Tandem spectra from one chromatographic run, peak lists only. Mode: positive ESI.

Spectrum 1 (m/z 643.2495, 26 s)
    423.150 (100)
    602.037 (33)
    643.243 (1000)

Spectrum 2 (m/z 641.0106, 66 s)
    602.013 (1000)

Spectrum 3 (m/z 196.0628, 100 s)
    65.009 (53)
    80.049 (447)
    81.052 (74)
    92.048 (82)
    107.048 (75)
    108.044 (1000)
    109.026 (93)
    136.039 (395)
    137.043 (94)
    157.961 (47)
    178.050 (68)
    180.925 (47)

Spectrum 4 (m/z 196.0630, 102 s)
    65.039 (27)
    80.050 (895)
    81.052 (98)
    107.048 (29)
    108.045 (1000)
    109.049 (57)
    110.061 (28)
    136.040 (412)
    150.055 (21)
    178.052 (27)

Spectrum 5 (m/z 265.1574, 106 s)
    61.012 (68)
    77.037 (61)
    91.054 (101)
    93.067 (51)
    103.055 (327)
    120.081 (1000)
    121.084 (239)
    124.112 (64)
    160.996 (55)
    178.049 (74)
    190.019 (60)
    208.031 (81)
    210.034 (61)
    245.973 (55)

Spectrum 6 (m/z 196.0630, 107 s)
    65.040 (24)
    80.050 (837)
    81.053 (56)
    92.049 (38)
    93.035 (23)
    108.045 (1000)
    109.050 (62)
    110.058 (26)
    136.040 (298)
    137.043 (38)
    178.051 (74)

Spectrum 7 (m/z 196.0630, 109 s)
    65.038 (21)
    80.050 (943)
    81.053 (56)
    92.050 (38)
    108.045 (1000)
    109.028 (32)
    109.048 (68)
    110.059 (26)
    122.060 (21)
    136.040 (339)
    137.042 (22)
    178.050 (55)

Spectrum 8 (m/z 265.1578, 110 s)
    103.054 (352)
    119.072 (53)
    120.081 (1000)
    121.085 (163)
    160.039 (50)
    208.029 (44)

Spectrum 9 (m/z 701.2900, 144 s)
    185.079 (46)
    243.089 (59)
    509.154 (52)
    519.936 (37)
    561.164 (38)
    644.006 (186)
    701.281 (1000)

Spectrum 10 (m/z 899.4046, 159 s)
    103.040 (49)
    119.065 (61)
    143.070 (1000)
    144.074 (75)
    161.081 (72)
    167.071 (116)
    179.091 (64)
    185.081 (113)
    186.083 (71)
    191.097 (42)
    203.092 (97)
    221.109 (133)
    222.108 (60)
    243.127 (140)
    279.142 (368)
    280.153 (78)
    337.182 (42)
    441.194 (42)
    733.262 (43)

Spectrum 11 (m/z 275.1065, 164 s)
    80.050 (79)
    84.080 (58)
    84.961 (91)
    86.095 (72)
    92.050 (643)
    95.061 (48)
    103.053 (71)
    107.058 (68)
    108.043 (596)
    116.056 (44)
    117.058 (94)
    118.065 (204)
    120.080 (69)
    122.071 (179)
    123.081 (87)
    124.087 (1000)
    128.061 (124)
    129.070 (219)
    130.065 (58)
    154.073 (92)
    156.012 (105)
    156.081 (466)
    157.093 (63)
    159.091 (86)
    166.063 (64)
    167.071 (71)
    168.082 (133)
    170.061 (51)
    184.076 (491)
    186.036 (47)
    196.087 (107)
    202.089 (222)
    204.045 (103)
    209.107 (84)
    212.081 (43)
    228.971 (51)

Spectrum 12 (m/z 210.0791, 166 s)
    77.039 (61)
    80.050 (550)
    81.053 (53)
    84.961 (65)
    90.033 (41)
    92.050 (59)
    105.071 (46)
    108.045 (1000)
    109.031 (77)
    109.052 (46)
    109.990 (39)
    110.060 (91)
    133.065 (53)
    136.040 (547)
    192.066 (120)

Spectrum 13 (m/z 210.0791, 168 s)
    68.012 (32)
    80.050 (449)
    84.959 (60)
    92.048 (86)
    93.032 (35)
    105.069 (23)
    108.045 (1000)
    109.028 (22)
    109.046 (53)
    110.060 (26)
    136.040 (545)
    137.046 (32)
    164.067 (31)
    192.068 (48)

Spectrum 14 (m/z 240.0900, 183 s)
    79.045 (116)
    106.066 (592)
    107.037 (260)
    107.071 (72)
    117.066 (44)
    118.066 (85)
    119.089 (115)
    126.056 (61)
    131.071 (49)
    134.062 (363)
    135.032 (985)
    136.037 (44)
    153.042 (158)
    162.055 (1000)
    163.059 (70)
    180.066 (78)

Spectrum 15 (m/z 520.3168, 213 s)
    70.066 (71)
    72.081 (226)
    86.098 (163)
    129.102 (130)
    143.117 (231)
    171.113 (973)
    173.133 (64)
    180.105 (111)
    185.164 (86)
    199.068 (69)
    199.110 (97)
    204.138 (95)
    211.111 (61)
    213.160 (148)
    225.160 (259)
    226.120 (76)
    227.104 (136)
    270.183 (1000)
    271.186 (239)
    301.152 (62)
    315.353 (62)
    318.181 (291)
    323.059 (73)
    329.185 (182)
    329.687 (94)
    330.170 (59)
    340.176 (67)
    354.169 (67)
    356.272 (64)
    383.130 (66)
    385.098 (63)
    385.720 (104)
    431.262 (133)
    454.232 (97)
    475.255 (72)
    517.302 (89)

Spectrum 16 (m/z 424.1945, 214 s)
    84.084 (40)
    108.081 (23)
    120.083 (70)
    124.077 (158)
    135.036 (22)
    138.092 (31)
    152.070 (27)
    162.089 (23)
    180.103 (1000)
    181.106 (148)
    182.105 (29)
    188.072 (24)
    210.114 (254)
    212.076 (24)
    213.098 (22)
    241.074 (26)
    303.172 (57)
    422.256 (24)

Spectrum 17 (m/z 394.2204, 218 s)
    96.082 (22)
    120.080 (33)
    124.076 (186)
    138.092 (47)
    150.093 (25)
    180.103 (1000)
    181.106 (116)
    272.129 (178)
    273.131 (22)
    303.171 (50)

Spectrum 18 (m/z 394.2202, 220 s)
    86.097 (114)
    96.080 (20)
    120.082 (158)
    121.088 (40)
    124.076 (202)
    138.092 (50)
    179.094 (23)
    180.102 (1000)
    181.105 (123)
    210.058 (24)
    272.130 (44)
    273.134 (23)
    303.169 (32)

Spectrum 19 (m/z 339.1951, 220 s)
    83.085 (46)
    93.071 (21)
    96.080 (22)
    120.046 (32)
    124.076 (117)
    136.077 (715)
    137.078 (38)
    138.092 (29)
    140.073 (47)
    143.003 (21)
    150.055 (30)
    152.071 (25)
    164.071 (1000)
    165.075 (108)
    180.104 (77)
    182.084 (85)
    222.115 (21)
    275.140 (31)

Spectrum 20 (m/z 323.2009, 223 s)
    95.086 (192)
    108.082 (1000)
    121.088 (137)
    122.092 (72)
    124.073 (108)
    138.092 (123)
    150.096 (64)
    156.103 (101)
    160.991 (54)
    166.087 (161)
    168.101 (260)
    180.103 (587)
    181.104 (63)
    197.045 (66)
    228.144 (65)
    232.140 (61)
    245.173 (151)
    262.128 (53)

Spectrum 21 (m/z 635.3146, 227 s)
    180.105 (24)
    343.166 (1000)
    344.169 (301)
    345.170 (25)
    466.232 (79)
    467.242 (106)
    468.243 (23)
    510.222 (73)
    511.230 (42)
    635.307 (276)

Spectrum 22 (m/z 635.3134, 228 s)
    215.137 (21)
    343.166 (1000)
    344.169 (229)
    345.171 (31)
    466.233 (48)
    467.239 (40)
    468.251 (30)
    510.223 (42)
    511.232 (56)
    635.305 (175)

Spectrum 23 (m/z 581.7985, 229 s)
    70.071 (52)
    86.097 (108)
    180.101 (68)
    201.114 (54)
    215.139 (1000)
    216.144 (222)
    217.135 (60)
    301.149 (70)
    346.183 (47)
    358.220 (77)
    359.218 (65)
    398.228 (50)
    417.162 (52)
    424.248 (48)
    442.541 (48)
    477.137 (52)
    489.252 (81)
    490.244 (52)
    490.867 (73)
    491.255 (49)
    509.778 (49)
    550.248 (48)
    576.228 (55)
    579.299 (58)
    579.346 (82)
    580.295 (48)

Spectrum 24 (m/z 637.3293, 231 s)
    329.145 (21)
    343.166 (357)
    344.174 (1000)
    345.176 (240)
    346.179 (30)
    468.248 (32)
    469.258 (161)
    470.260 (51)
    512.239 (110)
    513.240 (55)
    637.322 (261)

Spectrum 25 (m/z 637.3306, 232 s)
    86.097 (46)
    125.047 (32)
    127.040 (42)
    130.088 (47)
    136.076 (51)
    140.077 (38)
    169.068 (32)
    180.104 (42)
    197.128 (54)
    209.088 (34)
    215.142 (46)
    221.130 (34)
    227.109 (50)
    309.167 (46)
    343.164 (383)
    344.133 (36)
    344.174 (1000)
    345.180 (353)
    346.176 (37)
    348.188 (42)
    349.152 (48)
    388.139 (34)
    393.184 (42)
    468.226 (37)
    469.256 (253)
    470.266 (79)
    472.260 (39)
    495.242 (35)
    512.237 (249)
    513.229 (59)
    549.777 (44)
    583.332 (34)
    602.032 (36)
    622.031 (50)
    634.357 (70)
    637.323 (291)

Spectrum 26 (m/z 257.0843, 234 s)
    56.965 (49)
    77.040 (213)
    84.960 (66)
    91.054 (406)
    92.057 (113)
    95.050 (770)
    96.052 (83)
    103.056 (72)
    105.044 (112)
    107.050 (1000)
    119.048 (51)
    121.029 (156)
    121.065 (69)
    123.044 (438)
    124.050 (77)
    135.046 (203)
    137.024 (452)
    149.028 (62)
    152.062 (199)
    153.069 (125)
    157.066 (112)
    163.040 (214)
    170.074 (51)
    171.086 (81)
    173.045 (66)
    181.063 (168)
    182.071 (115)
    184.052 (139)
    197.062 (93)
    199.075 (397)
    200.079 (86)
    209.059 (70)
    210.068 (86)
    227.073 (238)
    237.059 (74)
    255.066 (419)

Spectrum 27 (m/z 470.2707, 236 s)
    83.085 (54)
    86.096 (53)
    105.069 (26)
    110.071 (149)
    119.057 (26)
    123.044 (39)
    124.081 (38)
    126.091 (59)
    156.078 (190)
    166.089 (135)
    178.089 (82)
    180.100 (71)
    181.102 (36)
    210.093 (33)
    225.048 (35)
    227.084 (43)
    271.149 (32)
    272.156 (29)
    284.095 (31)
    285.165 (92)
    327.169 (52)
    329.150 (28)
    343.166 (28)
    344.085 (26)
    344.174 (111)
    345.135 (27)
    345.181 (1000)
    346.188 (204)
    468.301 (36)
    470.268 (125)

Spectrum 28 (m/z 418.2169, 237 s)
    107.048 (20)
    120.084 (45)
    130.064 (20)
    174.056 (56)
    220.100 (29)
    221.100 (26)
    235.124 (102)
    236.126 (31)
    249.137 (118)
    250.145 (22)
    279.115 (28)
    293.134 (21)
    294.136 (1000)
    295.142 (193)
    296.142 (46)

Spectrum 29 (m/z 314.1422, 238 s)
    89.039 (156)
    91.056 (103)
    92.051 (57)
    93.051 (59)
    93.072 (182)
    97.967 (56)
    103.055 (493)
    108.044 (128)
    117.034 (257)
    119.005 (50)
    120.057 (51)
    121.065 (844)
    124.054 (53)
    133.066 (50)
    134.037 (64)
    145.029 (1000)
    146.031 (104)
    149.060 (256)
    154.061 (51)
    156.012 (74)
    156.075 (201)
    177.054 (524)
    206.047 (66)
    211.083 (56)
    255.115 (58)

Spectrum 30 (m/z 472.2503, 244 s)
    120.082 (27)
    124.078 (77)
    168.067 (47)
    180.103 (1000)
    181.102 (120)
    203.065 (23)
    303.167 (138)
    304.175 (46)
    347.159 (94)
    348.168 (25)

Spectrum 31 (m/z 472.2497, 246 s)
    110.071 (66)
    115.103 (48)
    123.045 (46)
    166.092 (58)
    168.065 (57)
    180.102 (1000)
    181.107 (120)
    183.117 (48)
    261.022 (45)
    267.039 (41)
    290.068 (46)
    303.167 (55)
    343.042 (49)
    347.162 (197)
    364.051 (44)
    371.676 (43)
    469.305 (48)
    470.210 (57)

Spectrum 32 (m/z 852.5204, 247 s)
    173.092 (16)
    608.409 (14)
    622.026 (20)
    793.298 (19)
    810.283 (16)
    839.801 (15)
    852.510 (1000)

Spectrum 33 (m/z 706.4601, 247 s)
    130.082 (17)
    143.117 (14)
    212.106 (14)
    299.140 (16)
    303.172 (18)
    344.180 (21)
    382.199 (15)
    399.139 (14)
    406.232 (14)
    426.190 (15)
    510.256 (14)
    602.022 (15)
    611.870 (15)
    629.255 (21)
    630.169 (16)
    644.023 (33)
    659.278 (40)
    660.269 (15)
    704.286 (14)
    706.452 (1000)

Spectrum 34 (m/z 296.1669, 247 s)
    81.072 (81)
    83.087 (398)
    96.081 (147)
    106.064 (99)
    110.061 (102)
    121.092 (114)
    124.076 (583)
    125.080 (239)
    126.091 (622)
    136.072 (77)
    136.115 (62)
    160.083 (83)
    164.071 (111)
    170.084 (95)
    177.089 (86)
    180.102 (118)
    211.125 (168)
    223.102 (73)
    225.138 (121)
    226.041 (76)
    226.145 (67)
    239.156 (94)
    269.129 (81)
    270.139 (137)
    271.148 (307)
    283.142 (115)
    285.158 (1000)
    286.163 (98)

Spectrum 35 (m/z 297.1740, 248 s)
    83.087 (245)
    96.081 (161)
    106.065 (58)
    110.061 (228)
    120.079 (84)
    124.076 (784)
    125.085 (323)
    126.092 (499)
    127.095 (79)
    136.077 (86)
    164.072 (371)
    166.086 (71)
    180.102 (90)
    182.079 (86)
    186.923 (85)
    197.085 (63)
    211.125 (283)
    212.130 (153)
    225.138 (116)
    226.151 (87)
    250.942 (76)
    255.113 (58)
    269.129 (60)
    270.134 (135)
    271.143 (151)
    272.148 (58)
    282.153 (58)
    283.144 (237)
    285.161 (1000)
    286.163 (450)

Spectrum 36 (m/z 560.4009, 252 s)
    120.081 (9)
    184.135 (10)
    209.936 (9)
    241.092 (10)
    252.106 (10)
    273.116 (9)
    300.152 (11)
    396.322 (12)
    398.353 (10)
    440.083 (9)
    558.374 (37)
    560.395 (1000)

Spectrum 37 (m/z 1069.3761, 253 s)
    430.332 (1000)
    431.341 (261)
    432.329 (42)
    448.344 (416)
    449.354 (44)
    853.182 (31)
    901.933 (31)
    949.012 (35)

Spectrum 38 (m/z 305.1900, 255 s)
    120.081 (173)
    121.089 (201)
    162.091 (36)
    180.102 (1000)
    181.104 (130)

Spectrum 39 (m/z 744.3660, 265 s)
    129.050 (30)
    180.099 (57)
    273.163 (89)
    274.162 (24)
    275.164 (43)
    291.163 (31)
    301.167 (28)
    327.096 (26)
    359.195 (24)
    408.189 (52)
    441.178 (24)
    452.184 (130)
    454.190 (127)
    455.203 (45)
    492.179 (24)
    494.197 (92)
    495.192 (62)
    496.198 (34)
    545.230 (33)
    547.260 (52)
    548.266 (30)
    617.252 (37)
    618.271 (46)
    619.274 (33)
    620.290 (54)
    724.339 (88)
    726.350 (71)
    742.237 (24)
    742.343 (458)
    744.360 (1000)

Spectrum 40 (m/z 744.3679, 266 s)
    148.080 (77)
    273.160 (275)
    275.173 (137)
    276.181 (81)
    293.190 (118)
    303.170 (64)
    319.131 (59)
    393.185 (59)
    412.182 (66)
    418.898 (66)
    452.182 (326)
    453.178 (80)
    454.194 (158)
    455.198 (119)
    456.193 (71)
    494.191 (165)
    495.201 (175)
    547.264 (157)
    617.248 (102)
    618.284 (82)
    619.279 (85)
    620.276 (59)
    621.290 (59)
    665.302 (81)
    726.340 (96)
    728.375 (80)
    742.346 (1000)

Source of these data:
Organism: Homo sapiens
MS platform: maXis
Preparation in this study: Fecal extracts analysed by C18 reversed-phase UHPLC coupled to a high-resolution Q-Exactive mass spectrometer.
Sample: clinical group: ulcerative colitis; material: feces
Data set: IBD Severity Part 2 Human Samples
Repository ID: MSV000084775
